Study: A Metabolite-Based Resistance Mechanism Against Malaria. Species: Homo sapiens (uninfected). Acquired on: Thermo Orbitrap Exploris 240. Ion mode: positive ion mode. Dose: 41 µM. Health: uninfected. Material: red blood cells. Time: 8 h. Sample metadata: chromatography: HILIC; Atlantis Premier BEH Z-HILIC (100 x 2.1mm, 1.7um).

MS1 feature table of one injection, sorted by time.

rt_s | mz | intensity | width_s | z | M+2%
836 | 892.349 | 7.2e4 | 6 | - | -
836 | 841.888 | 6.7e4 | 7 | - | -
836 | 796.420 | 5.9e4 | 18 | - | -
837 | 798.105 | 1.2e5 | 5 | - | -
837 | 843.220 | 1.1e5 | 14 | 3 | -
837 | 887.525 | 8.7e4 | 22 | - | -
837 | 805.528 | 7.9e4 | 6 | - | -
837 | 798.945 | 7.7e4 | 23 | - | -
837 | 505.153 | 6.9e4 | 6 | - | -
837 | 758.350 | 6.8e4 | 21 | - | -
837 | 885.634 | 6.4e4 | 19 | - | -
837 | 843.056 | 6.2e4 | 8 | - | -
838 | 799.422 | 2.8e5 | 19 | - | -
838 | 335.192 | 1.7e5 | 7 | - | -
838 | 896.292 | 1.2e5 | 6 | - | -
838 | 891.763 | 9.9e4 | 6 | - | -
838 | 802.155 | 8.0e4 | 12 | - | -
838 | 844.497 | 7.5e4 | 10 | - | -
838 | 841.942 | 7.0e4 | 10 | - | -
838 | 889.587 | 7.0e4 | 6 | - | -
838 | 793.155 | 6.4e4 | 6 | - | -
838 | 794.103 | 5.8e4 | 7 | - | -
838 | 894.055 | 5.8e4 | 6 | - | -
838 | 194.117 | 3.3e5 | 6 | - | -
838 | 757.051 | 1.7e5 | 12 | - | -
838 | 896.525 | 1.3e5 | 10 | - | -
838 | 840.166 | 7.1e4 | 9 | 2 | -
838 | 794.157 | 6.3e4 | 6 | - | -
838 | 838.497 | 6.0e4 | 6 | - | -
839 | 891.236 | 1.3e5 | 12 | - | -
839 | 842.166 | 1.1e5 | 19 | - | -
839 | 838.107 | 1.1e5 | 13 | - | -
839 | 723.479 | 9.9e4 | 9 | - | -
839 | 889.176 | 9.8e4 | 13 | 1 | -
839 | 888.880 | 8.1e4 | 6 | - | -
839 | 756.449 | 8.0e4 | 9 | - | -
839 | 802.524 | 7.5e4 | 6 | - | -
839 | 893.877 | 7.5e4 | 16 | - | -
839 | 894.407 | 6.7e4 | 33 | - | -
839 | 799.944 | 6.5e4 | 7 | - | -
839 | 797.685 | 6.4e4 | 8 | - | -
840 | 840.554 | 2.2e5 | 5 | - | -
840 | 842.720 | 1.2e5 | 14 | - | -
840 | 844.056 | 9.7e4 | 13 | - | -
840 | 857.268 | 9.3e4 | 27 | - | -
840 | 798.631 | 8.9e4 | 6 | - | -
840 | 805.688 | 7.7e4 | 10 | - | -
841 | 799.211 | 2.4e5 | 7 | - | -
841 | 796.790 | 1.9e5 | 16 | - | -
841 | 759.301 | 1.5e5 | 19 | - | -
841 | 846.831 | 1.3e5 | 10 | - | -
841 | 838.052 | 1.1e5 | 27 | - | -
841 | 844.831 | 9.5e4 | 6 | - | -
841 | 850.447 | 8.5e4 | 20 | - | -
841 | 796.473 | 6.1e4 | 9 | - | -
842 | 757.151 | 3.4e5 | 10 | - | -
842 | 893.528 | 8.3e4 | 18 | - | -
842 | 839.387 | 7.3e4 | 14 | 3 | -
842 | 840.777 | 6.8e4 | 11 | - | -
842 | 794.945 | 6.8e4 | 7 | - | -
842 | 794.684 | 6.5e4 | 16 | - | -
842 | 797.998 | 6.4e4 | 7 | - | -
843 | 779.517 | 1.1e5 | 9 | - | -
843 | 798.368 | 1.0e5 | 14 | - | -
843 | 794.789 | 1.0e5 | 17 | - | -
843 | 887.466 | 7.4e4 | 15 | - | -
844 | 844.162 | 1.3e5 | 6 | - | -
844 | 850.502 | 9.0e4 | 15 | - | -
844 | 893.995 | 8.6e4 | 24 | - | -
844 | 805.582 | 7.2e4 | 6 | - | -
844 | 857.768 | 7.0e4 | 9 | - | -
844 | 800.105 | 6.8e4 | 6 | - | -
845 | 840.332 | 1.7e5 | 8 | - | -
845 | 794.736 | 1.1e5 | 17 | - | -
845 | 797.841 | 9.5e4 | 14 | - | -
845 | 848.660 | 7.4e4 | 7 | - | -
845 | 852.138 | 6.9e4 | 13 | - | -
846 | 798.316 | 1.0e5 | 15 | - | -
846 | 888.232 | 8.9e4 | 23 | - | -
846 | 894.290 | 6.9e4 | 19 | - | -
847 | 840.444 | 2.0e5 | 5 | - | -
847 | 843.387 | 1.3e5 | 11 | - | -
847 | 796.262 | 1.3e5 | 19 | - | -
847 | 887.408 | 1.1e5 | 9 | - | -
847 | 894.112 | 1.1e5 | 8 | - | -
847 | 837.830 | 1.0e5 | 13 | - | -
847 | 721.478 | 1.0e5 | 14 | - | -
847 | 799.840 | 9.7e4 | 12 | - | -
847 | 840.887 | 9.6e4 | 21 | 1 | -
847 | 888.115 | 8.6e4 | 19 | - | -
847 | 287.080 | 7.1e4 | 126 | - | -
847 | 756.550 | 6.9e4 | 6 | - | -
847 | 800.159 | 6.8e4 | 8 | - | -
848 | 608.088 | 1.6e5 | 7 | - | -
848 | 839.054 | 1.2e5 | 16 | - | -
848 | 891.526 | 8.6e4 | 20 | - | -
848 | 892.526 | 8.3e4 | 12 | - | -
848 | 723.287 | 8.2e4 | 10 | - | -
848 | 251.185 | 7.8e4 | 290 | - | -
848 | 844.497 | 7.6e4 | 5 | - | -
848 | 797.633 | 7.4e4 | 17 | - | -
848 | 842.944 | 7.4e4 | 7 | - | -
849 | 893.056 | 1.5e5 | 9 | - | -
849 | 802.472 | 1.0e5 | 9 | - | -
849 | 721.096 | 9.7e4 | 21 | - | -
849 | 892.234 | 9.7e4 | 36 | - | -
849 | 891.586 | 8.5e4 | 19 | - | -
849 | 844.109 | 8.4e4 | 5 | 2 | -
850 | 721.048 | 1.2e5 | 7 | - | -
850 | 759.701 | 1.1e5 | 7 | - | -
850 | 838.608 | 8.3e4 | 8 | - | -
850 | 798.052 | 7.7e4 | 4 | - | -
850 | 892.761 | 6.9e4 | 25 | - | -
851 | 839.553 | 1.1e5 | 9 | - | -
851 | 756.950 | 9.6e4 | 8 | - | -
851 | 887.583 | 9.3e4 | 6 | - | -
851 | 891.703 | 7.6e4 | 4 | - | -
851 | 899.409 | 6.9e4 | 12 | - | -
851 | 838.216 | 6.6e4 | 9 | - | -
851 | 756.601 | 5.9e4 | 10 | - | -
851 | 319.161 | 2.5e5 | 7 | - | -
851 | 375.321 | 1.7e5 | 55 | - | -
851 | 850.224 | 9.8e4 | 18 | - | -
851 | 837.937 | 6.5e4 | 11 | - | -
851 | 844.941 | 6.1e4 | 12 | - | -
852 | 802.047 | 7.1e4 | 10 | - | -
852 | 896.878 | 7.0e4 | 12 | - | -
852 | 799.788 | 6.7e4 | 9 | - | -
852 | 897.935 | 6.0e4 | 6 | - | -
853 | 756.500 | 9.8e4 | 11 | - | -
853 | 796.473 | 8.4e4 | 8 | - | -
853 | 892.410 | 7.7e4 | 18 | - | -
853 | 779.882 | 6.1e4 | 7 | - | -
854 | 841.944 | 1.2e5 | 7 | - | -
854 | 796.156 | 1.1e5 | 7 | - | -
854 | 850.166 | 1.0e5 | 10 | - | -
854 | 802.154 | 9.9e4 | 8 | - | -
854 | 796.050 | 8.3e4 | 16 | - | -
854 | 758.150 | 7.2e4 | 6 | - | -
855 | 798.579 | 7.7e4 | 10 | - | -
855 | 896.290 | 6.2e4 | 8 | - | -
856 | 846.886 | 1.8e5 | 27 | - | -
856 | 887.820 | 6.1e4 | 6 | - | -
857 | 838.997 | 1.9e5 | 4 | - | -
857 | 797.894 | 1.3e5 | 6 | - | -
857 | 805.793 | 9.7e4 | 10 | - | -
857 | 847.164 | 9.3e4 | 21 | - | -
857 | 799.685 | 8.6e4 | 7 | - | -
857 | 887.466 | 8.2e4 | 8 | - | -
857 | 795.050 | 7.0e4 | 9 | - | -
857 | 839.499 | 6.2e4 | 14 | - | -
857 | 837.273 | 5.9e4 | 6 | - | -
858 | 842.999 | 1.2e5 | 11 | - | -
858 | 896.702 | 1.1e5 | 25 | - | -
858 | 844.552 | 1.0e5 | 6 | - | -
858 | 885.576 | 6.9e4 | 16 | - | -
858 | 857.167 | 6.6e4 | 6 | - | -
859 | 802.419 | 1.1e5 | 6 | - | -
859 | 759.801 | 7.2e4 | 7 | - | -
859 | 839.019 | 6.2e4 | 7 | - | -
859 | 892.352 | 6.1e4 | 12 | - | -
860 | 839.387 | 1.2e5 | 6 | - | -
860 | 850.280 | 1.0e5 | 27 | - | -
860 | 798.420 | 9.8e4 | 6 | - | -
860 | 896.820 | 9.4e4 | 24 | - | -
860 | 843.275 | 9.2e4 | 17 | - | -
860 | 844.107 | 9.0e4 | 8 | - | -
860 | 802.470 | 8.9e4 | 6 | - | -
860 | 889.585 | 8.3e4 | 7 | - | -
860 | 838.328 | 6.9e4 | 7 | - | -
860 | 844.886 | 6.6e4 | 11 | - | -
860 | 723.335 | 6.1e4 | 6 | - | -
861 | 894.230 | 1.2e5 | 16 | - | -
861 | 794.841 | 1.1e5 | 33 | - | -
861 | 804.418 | 8.6e4 | 11 | - | -
861 | 837.052 | 7.0e4 | 9 | - | -
861 | 839.777 | 6.7e4 | 11 | - | -
862 | 759.551 | 2.2e5 | 5 | - | -
862 | 797.999 | 1.1e5 | 11 | - | -
862 | 840.775 | 1.1e5 | 15 | - | -
862 | 838.443 | 1.0e5 | 9 | - | -
862 | 797.947 | 9.3e4 | 7 | - | -
862 | 805.740 | 8.1e4 | 13 | - | -
862 | 759.946 | 7.8e4 | 9 | - | -
862 | 799.843 | 6.2e4 | 8 | - | -
862 | 888.936 | 6.0e4 | 10 | - | -
863 | 799.997 | 1.5e5 | 14 | - | -
863 | 794.681 | 1.2e5 | 6 | - | -
863 | 850.392 | 1.2e5 | 14 | - | -
863 | 844.773 | 9.2e4 | 10 | - | -
863 | 844.328 | 1.9e5 | 19 | - | -
863 | 887.349 | 1.2e5 | 8 | - | -
863 | 893.529 | 1.2e5 | 15 | - | -
863 | 890.116 | 9.1e4 | 12 | - | -
863 | 840.832 | 7.0e4 | 7 | - | -
864 | 796.315 | 2.2e5 | 14 | - | -
864 | 840.721 | 1.1e5 | 8 | - | -
864 | 795.366 | 9.2e4 | 8 | - | -
864 | 798.944 | 9.1e4 | 7 | - | -
864 | 857.768 | 9.1e4 | 10 | - | -
